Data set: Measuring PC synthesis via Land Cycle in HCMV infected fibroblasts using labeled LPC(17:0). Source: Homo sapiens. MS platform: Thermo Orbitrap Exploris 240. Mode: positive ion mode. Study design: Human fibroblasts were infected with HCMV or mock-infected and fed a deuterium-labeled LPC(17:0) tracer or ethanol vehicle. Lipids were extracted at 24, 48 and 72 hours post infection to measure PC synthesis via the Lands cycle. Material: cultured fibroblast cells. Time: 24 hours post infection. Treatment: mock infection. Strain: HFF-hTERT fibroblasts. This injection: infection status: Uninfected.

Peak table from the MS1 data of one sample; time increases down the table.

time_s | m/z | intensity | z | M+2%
500 | 744.6503 | 2.4e5 | 1 | -
500 | 965.6254 | 2.0e5 | - | -
500 | 837.5482 | 1.6e5 | - | -
501 | 660.5564 | 4.4e5 | 1 | -
501 | 682.6345 | 3.3e5 | - | -
501 | 920.6431 | 2.8e5 | - | -
501 | 637.5597 | 2.6e5 | - | -
501 | 972.6439 | 1.7e5 | - | -
501 | 627.5899 | 1.5e5 | - | -
501 | 865.1467 | 1.5e5 | - | -
501 | 699.2563 | 1.4e5 | - | -
502 | 632.5976 | 3.6e5 | - | -
502 | 1075.8719 | 3.4e5 | 1 | -
502 | 1150.8181 | 3.0e5 | 1 | -
502 | 1172.8011 | 1.7e5 | - | -
502 | 796.5834 | 6.3e5 | 1 | -
502 | 956.7377 | 2.0e5 | - | -
502 | 966.6265 | 9.9e4 | - | -
503 | 636.5567 | 5.0e5 | - | -
503 | 786.6821 | 3.5e5 | - | -
503 | 720.6505 | 3.3e5 | 1 | -
503 | 792.6388 | 2.7e5 | - | -
503 | 893.6252 | 2.7e5 | - | -
503 | 808.6655 | 2.6e5 | - | -
503 | 626.5864 | 2.6e5 | - | -
503 | 645.6007 | 2.2e5 | - | -
503 | 560.4794 | 9.8e4 | - | -
504 | 601.5211 | 3.2e5 | - | -
504 | 636.4680 | 2.5e5 | - | -
504 | 641.5114 | 2.2e5 | - | -
504 | 830.6071 | 1.6e5 | - | -
504 | 537.5350 | 1.0e5 | - | -
504 | 896.6331 | 8.9e4 | - | -
504 | 641.5465 | 4.9e5 | - | -
504 | 616.5638 | 2.9e5 | - | -
504 | 597.5085 | 2.4e5 | 1 | -
504 | 696.6142 | 2.3e5 | 1 | -
504 | 858.6800 | 1.9e5 | - | -
504 | 617.5673 | 1.9e5 | - | -
504 | 859.6819 | 1.7e5 | - | -
504 | 1432.1696 | 1.4e5 | - | -
504 | 878.5852 | 1.3e5 | - | -
504 | 299.0618 | 9.5e4 | - | -
505 | 594.5820 | 7.1e5 | 1 | -
505 | 1000.7659 | 6.3e5 | 1 | 22
505 | 1022.7475 | 4.2e5 | 1 | -
505 | 695.7031 | 2.4e5 | 1 | -
505 | 1216.9947 | 2.0e5 | - | -
505 | 828.5872 | 1.8e5 | - | -
505 | 815.5639 | 1.6e5 | - | -
505 | 921.6474 | 1.6e5 | - | -
505 | 841.5788 | 1.1e5 | - | -
505 | 635.4652 | 4.7e5 | - | -
505 | 636.5922 | 3.6e5 | 1 | -
505 | 830.7075 | 2.6e5 | - | -
505 | 737.7136 | 1.3e5 | - | -
505 | 835.2398 | 8.7e4 | - | -
506 | 657.5853 | 7.4e5 | 1 | -
506 | 812.6984 | 5.1e5 | - | -
506 | 806.6062 | 5.0e5 | 1 | -
506 | 868.6046 | 2.4e5 | - | -
506 | 663.4955 | 1.7e5 | - | -
506 | 624.5561 | 1.6e5 | - | -
506 | 870.6248 | 1.4e5 | - | -
506 | 702.5429 | 8.7e4 | - | -
506 | 399.3376 | 8.4e4 | - | -
506 | 339.2895 | 8.4e4 | - | -
507 | 712.6453 | 9.4e5 | 1 | -
507 | 820.6632 | 9.3e5 | 1 | 18
507 | 811.6660 | 8.2e5 | - | -
507 | 861.6814 | 5.6e5 | 1 | -
507 | 834.6807 | 4.1e5 | - | -
507 | 916.6788 | 3.1e5 | - | -
507 | 780.6709 | 1.9e5 | - | -
507 | 852.6913 | 1.8e5 | - | -
507 | 766.5751 | 1.7e5 | 1 | -
507 | 806.6511 | 1.4e5 | - | -
507 | 502.4103 | 1.4e5 | - | -
507 | 899.8025 | 1.3e5 | - | -
507 | 744.5546 | 1.2e5 | - | -
507 | 629.5913 | 1.0e5 | - | -
507 | 605.5499 | 9.2e4 | - | -
507 | 810.5273 | 8.3e4 | - | -
507 | 860.5406 | 7.5e4 | - | -
507 | 798.6820 | 8.4e5 | 1 | -
507 | 313.2737 | 7.7e5 | 1 | -
507 | 822.5985 | 7.1e5 | 1 | -
507 | 481.4250 | 5.6e5 | 1 | -
507 | 607.4701 | 1.7e5 | - | -
507 | 762.6337 | 1.3e5 | - | -
507 | 477.4415 | 1.0e5 | - | -
507 | 708.6498 | 1.0e5 | - | -
507 | 341.2686 | 9.1e4 | - | -
508 | 844.5776 | 1.5e5 | - | -
508 | 569.5139 | 1.5e5 | - | -
508 | 817.5806 | 1.2e5 | - | -
509 | 791.6908 | 3.6e5 | - | -
509 | 656.6179 | 3.4e5 | 1 | -
509 | 628.5869 | 2.6e5 | - | -
509 | 714.6435 | 2.5e5 | 1 | -
509 | 669.5785 | 1.8e5 | - | -
509 | 707.7022 | 1.5e5 | - | -
509 | 646.5942 | 1.0e5 | - | -
509 | 288.9219 | 8.2e4 | - | -
509 | 721.7185 | 7.5e5 | 1 | 14
509 | 813.5456 | 3.1e5 | - | -
509 | 747.7152 | 3.0e5 | - | -
509 | 814.5623 | 2.4e5 | - | -
509 | 842.7097 | 1.5e5 | - | -
509 | 572.4884 | 1.1e5 | - | -
509 | 660.4887 | 8.9e4 | - | -
509 | 277.1798 | 6.6e4 | - | -
510 | 976.7667 | 1.4e5 | - | -
510 | 420.3191 | 9.5e4 | - | -
510 | 918.6840 | 8.3e4 | - | -
510 | 907.6173 | 7.6e4 | - | -
510 | 864.5731 | 7.3e4 | - | -
510 | 551.5510 | 5.5e5 | 1 | -
510 | 846.6780 | 3.6e5 | - | -
510 | 824.6970 | 2.7e5 | 1 | -
510 | 652.6717 | 2.4e5 | 1 | -
510 | 704.5215 | 9.0e4 | - | -
511 | 818.7061 | 2.8e5 | - | -
511 | 849.6537 | 2.4e5 | - | -
511 | 380.3523 | 1.6e5 | - | -
511 | 832.6228 | 1.2e5 | - | -
512 | 665.4604 | 7.6e4 | - | -
512 | 369.3518 | 6.6e4 | - | -
512 | 804.5886 | 5.2e5 | 1 | -
512 | 684.5902 | 2.6e5 | 1 | -
512 | 652.6236 | 1.5e5 | - | -
512 | 478.4490 | 1.0e5 | - | -
513 | 800.6520 | 9.8e5 | 1 | -
513 | 823.6667 | 7.1e5 | - | -
513 | 763.7293 | 6.0e5 | 1 | -
513 | 848.6526 | 5.6e5 | - | -
513 | 854.6636 | 5.5e5 | 1 | -
513 | 813.6193 | 5.0e5 | - | -
513 | 756.6349 | 2.6e5 | 1 | -
513 | 749.7142 | 2.1e5 | 1 | -
513 | 826.5698 | 1.8e5 | 1 | -
513 | 578.5871 | 1.4e5 | - | -
513 | 469.2195 | 1.2e5 | - | -
513 | 765.6437 | 1.1e5 | - | -
513 | 812.6504 | 1.1e5 | - | -
513 | 494.4109 | 1.0e5 | - | -
513 | 849.6189 | 8.5e4 | - | -
513 | 637.5595 | 8.3e4 | - | -
513 | 674.5055 | 6.9e4 | - | -
513 | 442.2954 | 6.9e4 | - | -
514 | 339.2893 | 8.6e5 | 1 | -
514 | 740.6573 | 4.7e5 | 1 | -
514 | 654.6033 | 4.3e5 | 1 | -
514 | 633.4854 | 3.0e5 | 1 | -
514 | 917.6816 | 2.1e5 | - | -
514 | 754.6725 | 2.0e5 | - | -
514 | 732.5894 | 1.4e5 | - | -
514 | 739.6616 | 1.2e5 | - | -
514 | 537.5355 | 1.0e5 | - | -
514 | 371.3157 | 8.5e4 | - | -
514 | 789.5484 | 7.7e4 | - | -
514 | 377.1959 | 6.7e4 | - | -
514 | 682.6346 | 7.7e5 | 1 | -
514 | 1164.8340 | 5.3e5 | 1 | 18
514 | 596.5975 | 3.1e5 | - | -
514 | 808.6213 | 3.0e5 | 1 | -
514 | 1186.8158 | 2.9e5 | 1 | -
514 | 634.6134 | 2.6e5 | - | -
514 | 595.5296 | 2.5e5 | 1 | -
514 | 661.5185 | 2.1e5 | 1 | -
514 | 656.5625 | 2.0e5 | - | -
514 | 668.6182 | 1.8e5 | - | -
514 | 988.7657 | 1.7e5 | - | -
514 | 1213.0371 | 1.2e5 | - | -
514 | 890.6047 | 9.9e4 | - | -
514 | 685.4992 | 9.6e4 | - | -
514 | 906.6153 | 9.3e4 | - | -
514 | 639.5668 | 9.1e4 | - | -
514 | 932.6325 | 8.2e4 | - | -
514 | 223.0637 | 6.4e4 | - | -
515 | 849.6840 | 3.8e5 | 1 | -
515 | 1263.1178 | 1.2e5 | - | -
515 | 874.6689 | 1.1e5 | - | -
515 | 1010.7478 | 9.0e4 | - | -
515 | 784.6655 | 6.7e4 | - | -
515 | 672.6079 | 3.5e5 | 1 | -
515 | 850.6309 | 2.6e5 | - | -
515 | 694.5920 | 2.3e5 | 1 | -
515 | 642.5462 | 9.7e4 | - | -
515 | 640.6243 | 9.3e4 | - | -
515 | 782.7043 | 7.7e4 | - | -
515 | 503.3560 | 7.4e4 | - | -
515 | 660.4887 | 7.0e4 | - | -
515 | 341.2688 | 7.0e4 | - | -
516 | 773.7309 | 6.1e5 | 1 | 21
516 | 733.7181 | 4.0e5 | 1 | -
516 | 690.6508 | 1.3e5 | 1 | -
516 | 610.5931 | 1.2e5 | 1 | -
516 | 772.7341 | 1.2e5 | - | -
516 | 705.6865 | 1.2e5 | - | -
